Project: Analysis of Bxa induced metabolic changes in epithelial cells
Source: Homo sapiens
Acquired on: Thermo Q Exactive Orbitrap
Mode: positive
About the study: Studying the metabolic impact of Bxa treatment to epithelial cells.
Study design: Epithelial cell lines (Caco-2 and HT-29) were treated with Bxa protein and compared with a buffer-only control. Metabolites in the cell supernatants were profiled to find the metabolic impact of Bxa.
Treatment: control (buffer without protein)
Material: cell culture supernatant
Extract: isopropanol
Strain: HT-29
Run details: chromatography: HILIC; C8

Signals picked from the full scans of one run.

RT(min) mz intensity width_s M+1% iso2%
12.05 162.076 8.2e4 7 - -
12.07 146.081 6.3e4 10 - -
12.07 203.081 1.2e5 2 - -
12.09 125.986 2.1e5 5 - -
12.11 182.985 5.8e4 69 - -
12.14 158.027 1.6e5 10 - -
12.14 194.154 4.1e4 331 - -
12.15 74.096 8.5e4 4 5 -
12.18 118.065 5.2e4 51 - -
12.22 158.027 1.6e5 4 - -
12.22 162.076 7.6e4 4 - -
12.23 146.081 6.1e4 8 - -
12.24 125.986 2.0e5 9 - -
12.24 203.081 1.3e5 6 - -
12.28 162.076 6.8e4 1 9 -
12.31 203.081 1.3e5 4 - -
12.34 144.982 7.4e4 43 - -
12.36 162.076 7.1e4 4 - -
12.38 203.081 1.2e5 3 - -
12.38 74.096 8.1e4 4 - -
12.38 162.076 7.8e4 8 - -
12.38 182.985 6.0e4 6 - -
12.40 158.027 1.8e5 13 - -
12.41 182.985 6.0e4 4 - -
12.42 125.986 1.9e5 6 - -
12.44 203.081 1.3e5 4 - -
12.44 146.081 6.2e4 10 - -
12.46 125.986 1.9e5 1 - -
12.46 203.081 1.3e5 2 - -
12.49 74.096 8.5e4 5 - -
12.49 86.096 5.3e4 23 - -
12.49 203.081 1.2e5 1 - -
12.50 163.133 1.8e5 8 - -
12.53 162.076 8.0e4 3 - -
12.54 84.960 6.6e4 251 - -
12.55 158.027 1.8e5 7 - -
12.56 163.133 1.8e5 3 - -
12.56 203.081 1.4e5 5 - -
12.57 132.102 1.3e5 4 - -
12.57 162.076 7.6e4 6 - -
12.58 125.986 1.9e5 7 - -
12.58 128.071 5.4e4 15 - -
12.62 163.133 1.8e5 6 - -
12.62 74.096 8.3e4 5 - -
12.65 125.986 1.9e5 3 - -
12.66 74.096 8.6e4 3 - -
12.66 203.081 1.2e5 2 - -
12.69 125.986 1.9e5 4 - -
12.69 162.076 8.2e4 4 - -
12.71 158.027 1.8e5 11 - -
12.71 182.985 6.5e4 17 - -
12.71 74.096 8.3e4 2 - -
12.71 204.134 6.1e4 109 - -
12.73 203.081 1.3e5 4 - -
12.73 113.964 5.2e4 22 - -
12.74 210.058 2.2e4 150 - -
12.75 132.102 1.3e5 22 - -
12.76 125.986 1.9e5 2 - -
12.76 74.096 8.1e4 4 - -
12.79 162.076 8.1e4 13 - -
12.79 86.096 5.4e4 18 - -
12.80 203.081 1.3e5 2 - -
12.83 74.096 8.1e4 12 - -
12.84 158.027 1.9e5 9 - -
12.85 146.081 6.8e4 55 - -
12.85 203.081 1.3e5 3 - -
12.87 214.084 2.0e4 12 - -
12.88 100.112 2.1e4 320 - -
12.91 170.081 8.8e4 17 - -
12.92 125.986 1.8e5 2 - -
12.93 203.081 1.2e5 2 - -
12.96 132.102 1.3e5 20 - -
12.96 203.081 1.3e5 3 - -
12.97 84.044 3.1e4 317 - -
12.99 158.027 1.9e5 7 - -
13.00 182.985 7.0e4 20 - -
13.03 158.027 1.9e5 7 - -
13.04 162.076 9.1e4 4 - -
13.07 214.095 2.0e4 6 - -
13.08 125.986 1.8e5 2 - -
13.11 399.251 3.6e4 317 - -
13.11 125.986 1.7e5 3 - -
13.12 163.133 1.9e5 8 - -
13.12 74.096 8.6e4 18 - -
13.13 141.000 6.1e4 169 - -
13.14 203.081 1.3e5 7 - -
13.14 159.969 4.7e4 103 - -
13.15 158.027 1.9e5 3 - -
13.18 162.076 7.7e4 7 - -
13.18 125.986 1.7e5 6 - -
13.22 170.081 8.1e4 165 - -
13.24 125.986 1.7e5 1 - -
13.24 158.027 1.9e5 7 - -
13.27 203.081 1.3e5 3 - -
13.27 162.076 8.4e4 9 - -
13.33 388.254 2.4e4 246 - -
13.35 125.986 1.7e5 6 - -
13.36 162.076 8.0e4 2 - -
13.36 128.071 5.6e4 120 - -
13.38 203.081 1.4e5 8 - -
13.38 86.096 5.5e4 137 - -
13.38 182.985 7.4e4 18 - -
13.40 74.096 8.1e4 8 - -
13.40 163.133 1.8e5 9 - -
13.40 125.986 1.7e5 11 - -
13.42 158.027 1.9e5 9 - -
13.43 162.076 8.2e4 4 - -
13.44 203.081 1.3e5 1 - -
13.47 162.076 7.7e4 3 - -
13.47 74.096 8.7e4 8 - -
13.48 203.081 1.3e5 5 - -
13.50 162.076 8.1e4 2 - -
13.54 114.091 2.6e4 314 - -
13.56 182.985 7.6e4 12 - -
13.59 171.149 6.2e4 167 - -
13.61 74.096 8.0e4 10 - -
13.61 158.027 2.0e5 33 - -
13.61 125.986 1.6e5 3 - -
13.62 203.081 1.3e5 5 - -
13.65 146.081 6.9e4 54 - -
13.66 203.081 1.3e5 2 - -
13.70 203.081 1.3e5 3 - -
13.71 125.986 1.7e5 7 - -
13.72 126.055 3.2e4 293 - -
13.73 162.076 8.1e4 7 - -
13.75 203.081 1.3e5 2 - -
13.75 74.096 7.9e4 11 - -
13.78 125.986 1.6e5 2 - -
13.79 203.081 1.2e5 2 - -
13.79 182.985 7.8e4 4 7 -
13.81 162.076 7.7e4 3 - -
13.82 203.081 1.3e5 2 - -
13.83 125.986 1.6e5 2 - -
13.83 159.969 5.4e4 39 - -
13.84 118.065 5.8e4 124 - -
13.85 203.081 1.3e5 3 - -
13.86 182.985 7.6e4 4 - -
13.89 125.986 1.6e5 5 - -
13.90 163.133 1.9e5 23 - -
13.92 162.076 8.9e4 7 - -
13.93 125.986 1.6e5 1 - -
13.93 74.096 7.0e4 1 - -
13.94 203.081 1.3e5 2 - -
13.95 132.102 1.2e5 85 - -
13.98 214.083 1.9e4 7 - -
13.98 125.986 1.7e5 3 - -
13.98 74.096 8.7e4 12 5 -
14.00 163.133 1.9e5 6 - -
14.00 203.081 1.2e5 1 - -
14.00 162.076 8.5e4 9 - -
14.02 300.202 2.1e4 267 - -
14.09 203.081 1.3e5 3 - -
14.10 125.986 1.6e5 6 - -
14.11 144.982 7.6e4 61 5 -
14.12 158.027 1.9e5 8 - -
14.12 163.133 1.9e5 19 - -
14.18 182.985 8.2e4 19 7 -
14.19 158.027 1.9e5 11 - -
14.20 162.076 8.0e4 3 - -
14.22 125.986 1.6e5 6 - -
14.23 197.173 4.0e4 352 - -
14.24 203.081 1.2e5 6 - -
14.26 162.076 9.7e4 11 - -
14.28 203.081 1.3e5 4 - -
14.28 159.969 5.3e4 17 - -
14.29 125.986 1.7e5 3 - -
14.29 74.096 8.2e4 11 - -
14.32 125.986 1.6e5 3 - -
14.34 158.027 1.8e5 2 - -
14.34 74.096 8.6e4 7 - -
14.35 125.986 1.6e5 7 - -
14.36 159.969 5.8e4 30 - -
14.38 182.985 8.6e4 9 - -
14.39 123.055 2.8e4 318 - -
14.40 203.081 1.3e5 4 - -
14.40 163.133 1.8e5 7 - -
14.40 158.027 1.8e5 3 - -
14.40 143.997 5.0e4 110 - -
14.45 203.081 1.3e5 7 - -
14.47 162.076 8.8e4 7 - -
14.48 158.027 1.9e5 10 - -
14.51 146.081 6.7e4 31 - -
14.56 173.453 2.4e4 2 - -
14.57 203.085 1.6e5 1 17 -
14.57 189.070 7.1e4 1 - -
14.57 204.093 5.6e4 1 - -
14.57 215.073 4.6e4 1 - -
14.57 173.454 2.1e4 2 - -
14.61 203.081 1.2e5 1 - -
14.61 125.986 1.6e5 3 - -
14.64 304.895 2.7e4 244 - -
14.64 203.081 1.2e5 2 - -
14.65 162.076 8.6e4 14 - -
14.67 158.027 1.8e5 4 - -
14.68 125.986 1.6e5 3 - -
14.68 164.136 2.0e4 245 - -
14.69 182.985 8.1e4 3 - -
14.70 125.986 1.6e5 7 - -
14.70 128.071 5.0e4 30 - -
14.71 158.027 1.9e5 7 - -
14.74 182.985 7.7e4 2 - -
14.74 132.102 1.2e5 37 - -
14.78 182.985 8.8e4 6 - -
14.82 203.081 1.3e5 2 - -
14.83 158.027 1.9e5 4 - -
14.84 203.081 1.3e5 2 - -
14.84 162.076 8.6e4 9 - -
14.88 159.969 5.7e4 17 - -
14.90 125.986 1.6e5 6 - -
14.93 182.985 8.5e4 5 - -
14.94 203.081 1.3e5 3 - -
14.95 125.986 1.6e5 2 - -
14.95 182.985 7.4e4 2 - -
15.00 125.986 1.6e5 2 - -
15.02 113.964 6.5e4 143 - -
15.03 144.982 7.8e4 36 - -
15.03 366.865 2.2e4 218 - -
15.03 344.228 2.2e4 262 15 -
15.06 125.986 1.6e5 3 - -
15.07 182.985 8.7e4 7 - -
15.08 125.986 1.6e5 2 - -
15.08 162.076 8.7e4 6 - -
15.09 74.096 8.0e4 17 - -
15.10 158.027 1.9e5 11 - -
15.10 203.081 1.4e5 6 - -
15.10 118.065 5.7e4 68 - -
15.11 203.081 1.3e5 1 - -
15.12 182.985 8.5e4 5 - -
15.14 203.081 1.4e5 3 - -
15.14 128.071 5.1e4 35 - -
15.19 162.076 8.1e4 9 - -
15.21 203.081 1.3e5 3 - -
15.22 163.133 1.9e5 23 - -
15.22 125.986 1.6e5 4 - -
15.23 158.027 1.8e5 5 - -
15.23 74.096 8.1e4 9 - -
15.27 203.081 1.3e5 3 - -
15.29 125.986 1.6e5 2 - -
15.29 203.081 1.4e5 3 - -
15.31 158.027 1.9e5 3 - -
15.33 195.123 4.2e4 303 - -
15.34 132.102 1.1e5 18 - -
15.34 203.081 1.3e5 3 - -
15.35 158.027 1.9e5 7 - -
15.37 146.081 6.6e4 63 - -
15.37 125.986 1.6e5 7 - -
15.38 162.076 7.9e4 7 - -
15.38 144.982 7.9e4 14 - -
15.38 113.964 6.5e4 33 - -
15.38 239.149 3.8e4 312 - -
15.41 203.081 1.4e5 2 - -
15.41 182.985 8.8e4 6 - -
15.41 271.917 2.2e4 160 - -
15.42 125.986 1.6e5 4 - -
15.43 432.281 1.9e4 306 - -
15.44 203.081 1.2e5 3 - -
15.45 215.089 2.0e4 19 - -
15.47 158.027 1.9e5 3 - -
15.49 162.076 8.6e4 5 - -
15.49 146.980 3.8e4 312 - -
15.50 125.986 1.6e5 2 - -
15.54 163.133 1.9e5 16 - -
15.54 298.878 2.8e4 228 - -
15.55 74.096 7.4e4 12 - -
15.58 125.986 1.7e5 4 - -
15.58 203.081 1.3e5 6 - -
15.60 158.027 1.9e5 9 - -
15.62 182.985 7.9e4 2 7 -
15.63 100.076 3.8e4 321 - -
15.64 74.096 7.4e4 3 - -
15.64 144.982 7.8e4 7 - -
15.65 86.096 4.8e4 18 - -
15.65 118.065 5.3e4 9 - -
15.68 182.985 8.0e4 3 8 -
15.68 203.081 1.4e5 3 - -
15.70 158.027 1.9e5 3 - -
15.70 162.076 8.8e4 7 - -
15.71 74.096 7.6e4 3 - -
15.73 125.986 1.6e5 3 - -
15.73 214.083 2.0e4 8 - -
15.74 132.102 1.1e5 16 - -
15.74 182.985 7.8e4 3 - -
15.75 163.133 1.9e5 11 - -
15.77 125.986 1.5e5 1 - -
15.78 187.999 2.4e4 182 - -
15.79 203.081 1.3e5 4 - -
15.79 185.092 2.2e4 270 - -
15.81 162.076 7.6e4 3 - -
15.81 158.027 1.9e5 5 - -
15.82 159.969 5.9e4 46 - -
15.83 125.986 1.6e5 5 - -
15.84 144.982 7.7e4 14 - -
15.87 144.066 3.3e4 319 - -
15.88 128.071 5.0e4 14 - -
15.89 182.985 8.5e4 6 - -
15.89 74.096 7.3e4 4 - -
15.89 163.133 1.8e5 3 - -
15.93 198.185 2.1e5 2 - -
15.97 141.000 1.0e5 4 - -
16.00 163.133 1.2e5 3 - -
